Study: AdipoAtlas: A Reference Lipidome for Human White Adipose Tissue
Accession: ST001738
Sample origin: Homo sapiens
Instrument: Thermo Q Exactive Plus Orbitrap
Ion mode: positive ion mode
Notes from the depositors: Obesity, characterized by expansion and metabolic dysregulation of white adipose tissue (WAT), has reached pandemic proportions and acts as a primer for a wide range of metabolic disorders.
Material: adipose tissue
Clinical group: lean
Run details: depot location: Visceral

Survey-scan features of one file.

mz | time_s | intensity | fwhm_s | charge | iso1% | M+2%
158.027 | 3 | 1.5e7 | 3 | - | - | -
141.000 | 7 | 6.7e6 | 3 | - | - | -
214.089 | 13 | 1.7e8 | 8 | - | - | -
158.027 | 13 | 1.7e7 | 5 | 1 | 6 | 4
141.000 | 13 | 7.6e6 | 6 | - | - | -
141.000 | 17 | 7.3e6 | 5 | - | - | -
158.027 | 22 | 1.7e7 | 4 | - | - | -
141.000 | 22 | 6.7e6 | 4 | - | - | -
224.063 | 22 | 6.1e6 | 8 | - | - | -
214.090 | 29 | 2.4e8 | 8 | - | - | -
103.956 | 29 | 1.7e7 | 2 | - | - | -
158.027 | 29 | 1.6e7 | 7 | - | - | -
124.087 | 29 | 8.9e6 | 3 | - | - | -
184.986 | 30 | 4.6e7 | 2 | 1 | 6 | 39
139.988 | 30 | 1.2e7 | 2 | 1 | 4 | 37
231.116 | 30 | 1.1e7 | 4 | - | - | -
140.996 | 30 | 8.3e6 | 3 | 1 | 4 | 40
102.092 | 30 | 7.6e6 | 2 | - | - | -
125.986 | 30 | 6.4e6 | 2 | - | - | -
113.964 | 30 | 6.3e6 | 2 | - | - | -
161.970 | 30 | 6.0e6 | 2 | - | - | -
100.076 | 30 | 1.2e7 | 2 | 1 | 14 | -
159.969 | 30 | 8.1e6 | 2 | - | - | -
223.988 | 30 | 6.2e6 | 3 | 1 | 9 | -
100.076 | 33 | 2.4e7 | 2 | 1 | 9 | 1
100.076 | 34 | 2.8e7 | 5 | 1 | 8 | -
144.982 | 36 | 2.8e7 | 7 | - | - | -
146.980 | 36 | 1.3e7 | 5 | - | - | -
141.959 | 37 | 1.7e7 | 6 | - | - | -
100.076 | 37 | 2.2e7 | 2 | - | - | -
100.076 | 39 | 2.5e7 | 3 | - | - | -
198.185 | 39 | 1.2e7 | 154 | - | - | -
100.076 | 40 | 2.2e7 | 6 | - | - | -
146.980 | 40 | 1.1e7 | 7 | - | - | -
144.982 | 40 | 2.6e7 | 6 | - | - | -
141.959 | 41 | 2.1e7 | 4 | - | - | -
141.959 | 44 | 2.1e7 | 11 | - | - | -
182.985 | 45 | 3.0e7 | 19 | 1 | 6 | -
144.982 | 46 | 2.2e7 | 8 | - | - | -
100.076 | 46 | 1.9e7 | 13 | - | - | -
